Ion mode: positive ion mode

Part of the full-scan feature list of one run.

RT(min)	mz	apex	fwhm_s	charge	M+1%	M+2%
15.95	623.624	4.3e1	9	-	-	-
15.95	680.682	4.1e1	3	-	-	-
15.95	537.517	4.0e1	3	-	-	-
15.95	692.703	3.6e1	8	-	-	-
15.95	570.577	3.6e1	4	-	-	-
15.95	561.512	2.6e1	3	-	-	-
15.95	102.129	2.1e1	3	-	-	-
15.95	101.509	1.7e1	11	-	-	-
15.96	630.590	4.9e1	10	-	-	-
15.96	702.664	3.5e1	3	-	-	-
15.96	575.520	2.7e1	4	-	-	-
15.96	724.699	2.1e1	4	-	-	-
15.96	719.710	1.7e1	3	-	-	-
15.96	745.663	1.2e1	4	-	-	-
15.96	105.957	1.2e1	4	-	-	-
15.97	609.608	5.8e1	5	-	-	-
15.97	141.983	4.2e1	6	-	-	-
15.97	146.980	4.1e1	11	-	-	-
15.97	661.638	3.3e1	6	-	-	-
15.97	496.488	3.1e1	10	-	-	-
15.97	558.506	3.0e1	5	-	-	-
15.97	524.509	5.9e1	3	-	-	-
15.97	534.500	5.1e1	20	-	-	-
15.97	438.369	2.2e1	4	-	-	-
15.97	712.652	1.9e1	3	-	-	-
15.97	471.347	1.4e1	4	-	-	-
15.98	596.608	5.4e1	9	-	-	-
15.98	704.696	4.1e1	6	-	-	-
15.98	567.560	4.1e1	4	-	-	-
15.98	523.510	3.5e1	5	-	-	-
15.98	546.492	3.3e1	13	-	-	-
15.98	103.955	2.0e1	7	-	-	-
15.98	165.992	1.4e1	5	-	-	-
15.98	383.304	1.4e1	7	-	-	-
15.98	531.460	1.3e1	3	-	-	-
15.99	143.960	5.8e1	13	-	-	-
15.99	436.351	1.8e1	5	-	-	-
16.00	522.506	5.2e1	14	-	-	-
16.00	628.589	4.3e1	2	-	-	-
16.00	642.585	4.2e1	7	-	-	-
16.00	494.468	3.0e1	10	-	-	-
16.00	523.498	3.0e1	5	-	-	-
16.00	507.286	2.6e1	3	-	-	-
16.00	529.424	1.1e1	4	-	-	-
16.01	593.578	5.3e1	5	-	-	-
16.01	674.653	5.2e1	5	-	-	-
16.01	621.613	5.2e1	8	-	-	-
16.01	570.587	3.2e1	12	-	-	-
16.01	520.495	2.3e1	4	-	-	-
16.02	630.595	5.5e1	3	-	-	-
16.02	607.588	4.8e1	7	-	-	-
16.02	678.674	4.7e1	3	-	-	-
16.02	633.606	4.6e1	22	-	-	-
16.02	700.681	2.6e1	3	-	-	-
16.02	616.580	5.6e1	32	-	-	-
16.02	666.668	5.0e1	7	-	-	-
16.02	243.884	5.0e1	13	-	-	-
16.02	692.688	4.2e1	12	-	-	-
16.02	670.629	4.1e1	6	-	-	-
16.02	542.562	2.8e1	4	-	-	-
16.02	546.509	2.8e1	5	-	-	-
16.02	573.521	2.0e1	4	-	-	-
16.02	470.472	1.8e1	4	-	-	-
16.03	609.614	5.6e1	4	-	-	-
16.03	595.591	5.0e1	10	-	-	-
16.03	494.478	2.7e1	5	-	-	-
16.03	511.503	2.7e1	6	-	-	-
16.03	670.609	2.7e1	5	-	-	-
16.03	505.453	1.8e1	4	-	-	-
16.03	669.620	1.5e1	4	-	-	-
16.03	682.709	1.5e1	4	-	-	-
16.04	676.664	4.9e1	8	-	-	-
16.04	575.528	3.8e1	11	-	-	-
16.04	525.509	3.1e1	4	-	-	-
16.04	716.696	2.5e1	4	-	-	-
16.04	408.360	2.4e1	3	-	-	-
16.04	746.719	1.7e1	8	-	-	-
16.04	456.460	1.3e1	9	-	-	-
16.04	138.977	1.2e1	4	-	-	-
16.05	644.615	4.6e1	3	-	-	-
16.05	182.964	3.4e1	5	-	-	-
16.05	706.698	3.1e1	8	-	-	-
16.05	501.396	1.2e1	4	-	-	-
16.06	111.521	3.8e1	17	-	-	-
16.06	532.479	3.6e1	6	-	-	-
16.06	146.984	3.3e1	6	-	-	-
16.06	651.662	3.1e1	4	-	-	-
16.06	655.587	2.2e1	6	-	-	-
16.06	142.993	2.1e1	10	-	-	-
16.06	145.953	2.0e1	3	-	-	-
16.06	726.695	1.6e1	4	-	-	-
16.07	635.630	4.1e1	3	-	-	-
16.07	511.492	2.6e1	15	-	-	-
16.07	102.090	1.6e1	4	-	-	-
16.07	613.637	1.3e1	4	-	-	-
16.08	652.650	5.4e1	5	-	-	-
16.08	624.625	5.3e1	2	-	-	-
16.08	565.556	4.5e1	8	-	-	-
16.08	601.544	3.7e1	16	-	-	-
16.08	112.519	2.6e1	6	-	-	-
16.08	557.452	1.9e1	3	-	-	-
16.08	727.682	1.5e1	6	-	-	-
16.08	574.530	5.2e1	3	-	-	-
16.08	615.547	3.6e1	6	-	-	-
16.08	544.473	2.9e1	4	-	-	-
16.08	443.343	2.7e1	3	-	-	-
16.08	250.179	1.5e1	7	-	-	-
16.09	666.673	4.1e1	4	-	-	-
16.09	520.479	4.0e1	5	-	-	-
16.09	601.532	2.7e1	8	-	-	-
16.09	535.493	2.6e1	6	-	-	-
16.09	716.183	8.1e0	4	-	-	-
16.10	522.496	5.4e1	15	-	-	-
16.10	560.512	4.2e1	13	-	-	-
16.10	182.189	4.1e1	12	-	-	-
16.10	671.609	2.3e1	5	-	-	-
16.10	718.702	2.2e1	5	-	-	-
16.10	760.736	1.8e1	4	-	-	-
16.10	523.340	1.2e1	5	-	-	-
16.11	658.624	4.6e1	4	-	-	-
16.11	506.460	2.6e1	4	-	-	-
16.11	507.470	2.2e1	5	-	-	-
16.11	136.023	2.0e1	6	-	-	-
16.11	441.320	1.7e1	5	-	-	-
16.11	105.953	1.4e1	5	-	-	-
16.12	647.618	4.8e1	11	-	-	-
16.12	734.703	2.8e1	4	-	-	-
16.12	613.546	2.1e1	4	-	-	-
16.13	562.537	5.4e1	6	-	-	-
16.13	591.570	4.9e1	7	-	-	-
16.13	581.570	4.8e1	5	-	-	-
16.13	571.486	2.7e1	7	-	-	-
16.13	724.680	2.1e1	6	-	-	-
16.13	145.958	1.8e1	4	-	-	-
16.13	678.679	4.5e1	7	-	-	-
16.13	661.636	3.9e1	8	-	-	-
16.13	639.622	3.6e1	4	-	-	-
16.13	587.528	3.5e1	7	-	-	-
16.14	498.490	4.2e1	7	-	-	-
16.14	642.602	4.2e1	3	-	-	-
16.14	496.478	3.5e1	8	-	-	-
16.14	521.480	2.6e1	20	-	-	-
16.14	310.303	2.4e1	5	-	-	-
16.14	738.686	2.1e1	3	-	-	-
16.15	676.660	4.9e1	6	-	-	-
16.15	112.519	2.6e1	4	-	-	-
16.15	384.355	1.8e1	5	-	-	-
16.15	744.726	1.4e1	5	-	-	-
16.15	284.917	1.4e1	5	-	-	-
16.16	651.656	3.4e1	5	-	-	-
16.16	653.657	2.9e1	6	-	-	-
16.17	569.574	3.7e1	7	-	-	-
16.17	665.661	3.5e1	6	-	-	-
16.17	494.469	2.6e1	7	-	-	-
16.17	497.481	2.1e1	4	-	-	-
16.17	339.348	2.1e1	5	-	-	-
16.17	697.660	1.8e1	5	-	-	-
16.17	478.451	1.4e1	5	-	-	-
16.17	101.505	1.0e1	5	-	-	-
16.18	605.570	5.1e1	9	-	-	-
16.18	588.545	4.9e1	5	-	-	-
16.18	658.611	4.7e1	6	-	-	-
16.18	635.622	4.3e1	8	-	-	-
16.18	512.508	4.2e1	8	-	-	-
16.18	401.287	2.9e1	7	-	-	-
16.18	572.513	2.7e1	5	-	-	-
16.18	597.486	1.4e1	5	-	-	-
16.18	702.506	9.6e0	5	-	-	-
16.19	593.584	5.1e1	5	-	-	-
16.19	103.957	3.2e1	37	-	-	-
16.19	675.647	3.0e1	7	-	-	-
16.19	713.678	2.0e1	5	-	-	-
16.19	443.328	2.0e1	10	-	-	-
16.19	715.194	1.7e1	7	-	-	-
16.19	602.561	5.9e1	13	-	-	-
16.19	591.557	5.2e1	7	-	-	-
16.19	143.958	5.0e1	11	-	-	-
16.19	574.528	4.8e1	4	-	-	-
16.19	666.686	3.7e1	7	-	-	-
16.19	556.574	3.3e1	4	-	-	-
16.19	466.416	1.9e1	4	-	-	-
16.19	136.019	1.6e1	5	-	-	-
16.19	516.445	1.4e1	8	-	-	-
16.19	491.433	1.3e1	2	-	-	-
16.20	579.561	5.9e1	9	-	-	-
16.20	553.541	3.7e1	3	-	-	-
16.20	670.624	3.5e1	4	-	-	-
16.20	445.315	2.9e1	3	-	-	-
16.20	511.506	2.6e1	7	-	-	-
16.20	480.431	2.4e1	5	-	-	-
16.20	746.725	2.1e1	3	-	-	-
16.20	928.238	9.7e0	2	-	-	-
16.21	607.591	5.5e1	12	-	-	-
16.21	406.327	5.3e1	14	-	-	-
16.21	589.545	5.2e1	24	-	-	-
16.21	537.515	4.1e1	7	-	-	-
16.21	704.704	3.2e1	4	-	-	-
16.21	584.605	3.2e1	4	-	-	-
16.21	598.626	2.7e1	4	-	-	-
16.21	182.961	2.5e1	10	-	-	-
16.21	709.639	2.0e1	4	-	-	-
16.21	391.293	1.9e1	5	-	-	-
16.22	595.599	5.3e1	4	-	-	-
16.22	619.596	4.9e1	7	-	-	-
16.22	690.682	4.4e1	5	-	-	-
16.22	535.486	2.9e1	6	-	-	-
16.22	556.456	2.5e1	5	-	-	-
16.22	683.643	2.5e1	5	-	-	-
16.22	102.087	2.1e1	5	-	-	-
16.23	593.575	5.4e1	9	-	-	-
16.23	534.501	4.6e1	8	-	-	-
16.23	643.581	4.2e1	3	-	-	-
16.23	684.634	4.2e1	6	-	-	-
16.23	519.464	2.2e1	6	-	-	-
16.23	497.472	2.2e1	3	-	-	-
16.23	102.133	1.8e1	5	-	-	-
16.23	423.333	1.2e1	6	-	-	-
16.24	646.617	5.8e1	5	-	-	-
16.24	621.611	5.7e1	11	-	-	-
16.24	692.692	5.0e1	6	-	-	-
16.24	560.520	4.3e1	8	-	-	-
16.24	717.705	2.0e1	5	-	-	-
16.24	616.572	6.0e1	12	-	-	-
16.24	536.506	5.8e1	5	-	-	-
16.24	575.528	3.7e1	4	-	-	-
16.24	686.655	3.6e1	5	-	-	-
16.24	586.525	3.6e1	10	-	-	-
16.24	716.684	2.6e1	3	-	-	-
16.25	649.628	4.6e1	5	-	-	-
16.25	526.531	4.4e1	11	-	-	-
16.25	628.581	3.4e1	2	-	-	-
16.25	468.409	3.2e1	4	-	-	-
16.25	141.977	3.0e1	6	-	-	-
16.25	170.093	1.4e1	4	-	-	-
16.25	105.953	1.0e1	6	-	-	-
16.26	551.534	4.6e1	11	-	-	-
16.26	601.532	3.7e1	13	-	-	-
16.27	630.595	5.7e1	6	-	-	-
16.27	523.491	3.2e1	4	-	-	-
16.27	633.155	2.7e1	3	-	-	-
16.27	494.482	2.4e1	3	-	-	-
16.28	652.660	6.0e1	10	-	-	-
16.28	591.564	5.5e1	3	-	-	-
16.28	567.560	4.4e1	14	-	-	-
16.28	520.484	3.2e1	6	-	-	-
16.28	399.314	2.4e1	8	-	-	-
16.28	744.712	2.3e1	4	-	-	-
16.28	760.739	1.4e1	7	-	-	-
16.28	453.791	1.3e1	5	-	-	-
16.29	633.615	5.1e1	6	-	-	-
16.29	617.574	4.3e1	5	-	-	-
16.29	571.489	2.4e1	11	-	-	-
16.29	113.017	1.7e1	15	-	-	-
16.29	721.747	1.6e1	3	-	-	-
16.29	477.407	1.2e1	8	-	-	-
16.29	619.588	5.2e1	5	-	-	-
16.29	690.676	4.9e1	7	-	-	-
16.29	647.624	4.4e1	5	-	-	-
16.29	689.658	2.9e1	4	-	-	-
16.29	443.331	2.7e1	4	-	-	-
16.29	484.484	2.6e1	5	-	-	-
16.29	136.023	1.9e1	7	-	-	-
16.30	674.651	5.9e1	11	-	-	-
16.30	139.992	4.7e1	3	-	-	-
16.30	656.604	4.5e1	15	-	-	-
16.30	522.501	3.9e1	5	-	-	-
16.30	575.517	3.6e1	5	-	-	-
16.30	669.621	3.2e1	3	-	-	-
16.30	336.319	2.8e1	5	-	-	-
16.30	514.533	2.2e1	4	-	-	-
16.30	687.655	2.1e1	6	-	-	-
16.30	112.085	1.4e1	7	-	-	-
16.31	579.561	5.1e1	6	-	-	-
16.31	635.629	4.5e1	5	-	-	-
16.31	391.286	1.5e1	6	-	-	-
16.31	575.413	1.4e1	3	-	-	-
16.32	605.566	5.1e1	7	-	-	-
16.32	631.593	4.2e1	13	-	-	-
16.32	547.492	3.0e1	6	-	-	-
16.32	558.499	2.8e1	12	-	-	-
16.32	513.520	1.8e1	5	-	-	-
16.33	588.553	5.0e1	3	-	-	-
16.33	574.528	5.0e1	6	-	-	-
16.33	548.506	5.0e1	5	-	-	-
16.33	534.496	3.8e1	4	-	-	-
16.33	698.632	3.2e1	8	-	-	-
16.33	523.499	3.0e1	3	-	-	-
16.33	729.660	3.0e1	5	-	-	-
16.33	445.313	2.2e1	8	-	-	-
16.33	507.457	2.1e1	3	-	-	-
16.33	653.561	2.1e1	5	-	-	-
16.34	602.552	5.1e1	4	-	-	-
16.34	649.638	4.8e1	7	-	-	-
16.34	600.544	4.4e1	6	-	-	-
16.34	615.560	4.3e1	8	-	-	-
16.34	182.190	3.4e1	10	-	-	-
16.34	556.570	2.9e1	7	-	-	-
16.34	494.459	2.8e1	4	-	-	-
16.34	714.669	2.7e1	4	-	-	-
16.34	759.688	2.7e1	3	-	-	-
16.34	532.484	2.5e1	6	-	-	-
16.34	384.347	2.0e1	8	-	-	-
16.34	707.485	1.5e1	5	-	-	-
16.35	696.643	3.4e1	3	-	-	-
16.35	705.694	2.5e1	3	-	-	-
16.35	338.343	6.0e1	11	-	-	-
16.35	663.640	4.9e1	10	-	-	-
16.35	184.987	3.8e1	6	-	-	-
16.35	549.515	3.8e1	6	-	-	-
16.35	569.579	3.1e1	9	-	-	-
16.35	509.484	2.8e1	4	-	-	-
16.35	467.437	1.6e1	4	-	-	-
16.35	925.625	1.3e1	2	-	-	-
16.36	638.644	5.7e1	3	-	-	-
16.36	688.672	5.0e1	6	1	62	-
16.36	139.989	3.7e1	8	-	-	-
16.36	597.620	3.4e1	5	-	-	-
16.36	716.689	2.8e1	4	-	-	-
16.36	517.435	2.3e1	6	-	-	-
16.36	136.021	2.1e1	6	-	-	-
16.36	597.510	2.0e1	5	-	-	-
16.37	562.531	6.0e1	7	-	-	-
16.37	591.559	5.8e1	12	-	-	-
16.37	700.642	4.9e1	2	-	-	-
16.37	560.507	4.6e1	7	-	-	-
16.37	586.521	4.5e1	4	-	-	-
16.37	647.606	4.4e1	4	-	-	-
16.37	645.608	4.4e1	5	-	-	-
16.37	682.646	3.4e1	4	-	-	-
16.37	691.680	2.8e1	6	-	-	-
16.37	927.236	2.2e1	5	1	64	-
16.37	713.657	1.8e1	7	-	-	-
16.37	475.395	1.4e1	5	-	-	-
16.38	633.602	5.8e1	15	-	-	-
16.38	623.625	4.7e1	5	-	-	-
16.38	589.533	4.5e1	6	-	-	-
16.38	496.476	4.5e1	9	1	46	-
16.38	563.527	4.4e1	11	-	-	-
16.38	413.271	3.1e1	5	-	-	-
16.38	440.352	1.9e1	4	-	-	-
16.38	471.341	1.2e1	6	-	-	-
16.39	629.575	3.6e1	6	-	-	-
16.39	520.486	2.9e1	5	-	-	-
16.39	598.515	2.5e1	4	-	-	-
16.39	876.686	1.7e1	4	-	-	-
16.39	223.989	1.7e1	4	-	-	-
16.39	569.459	1.4e1	4	-	-	-
16.39	477.418	1.3e1	6	-	-	-
16.40	686.642	4.1e1	8	-	-	-
16.40	702.680	3.5e1	8	-	-	-
16.40	549.500	3.3e1	6	-	-	-
16.40	718.687	3.0e1	4	-	-	-
16.40	243.884	2.7e1	9	-	-	-
16.40	484.381	2.2e1	4	-	-	-
16.40	736.683	1.7e1	4	-	-	-
16.41	662.652	5.9e1	10	-	-	-
16.41	602.560	5.5e1	4	-	-	-
16.41	672.624	4.4e1	4	-	-	-
16.41	645.616	3.5e1	4	-	-	-
16.41	512.409	1.8e1	6	-	-	-
16.41	522.494	4.4e1	12	-	-	-
16.41	184.984	2.9e1	3	-	-	-
16.41	498.505	2.7e1	4	-	-	-
16.41	832.636	1.9e1	5	-	-	-
16.41	105.957	1.8e1	6	-	-	-
16.42	593.575	5.9e1	8	-	-	-
16.42	547.487	3.3e1	9	-	-	-
16.42	313.240	2.2e1	6	-	-	-
16.42	542.566	2.2e1	4	-	-	-
16.43	579.561	5.2e1	12	-	-	-
16.43	707.677	2.5e1	5	-	-	-
16.43	484.475	2.3e1	4	-	-	-
16.43	336.319	2.1e1	7	-	-	-
16.43	715.184	1.2e1	4	-	-	-
16.44	630.591	5.2e1	12	-	-	-
16.44	652.655	5.1e1	12	-	-	-
16.44	565.531	4.6e1	4	-	-	-
16.44	553.556	4.5e1	4	-	-	-
16.44	686.659	3.4e1	3	-	-	-
16.44	704.701	3.3e1	6	-	-	-
16.44	539.520	3.0e1	4	-	-	-
16.44	675.663	3.0e1	7	-	-	-
16.44	573.496	2.8e1	5	-	-	-
16.44	528.418	2.4e1	4	-	-	-
16.44	438.384	1.8e1	12	-	-	-
16.44	140.998	1.8e1	8	-	-	-
16.44	708.495	1.3e1	5	-	-	-
16.45	616.577	5.5e1	3	-	-	-
16.45	619.587	5.3e1	4	-	-	-
16.45	603.565	5.1e1	8	-	-	-
16.45	534.499	5.0e1	6	-	-	-
16.45	577.547	4.5e1	8	-	-	-
16.45	553.544	4.2e1	4	-	-	-
16.45	687.643	3.0e1	4	-	-	-
16.45	493.437	2.4e1	6	-	-	-
16.46	617.587	3.6e1	4	-	-	-
16.46	139.988	2.8e1	6	-	-	-
16.46	514.534	2.1e1	11	-	-	-
16.46	497.473	1.9e1	10	-	-	-
16.46	284.292	1.2e1	6	-	-	-
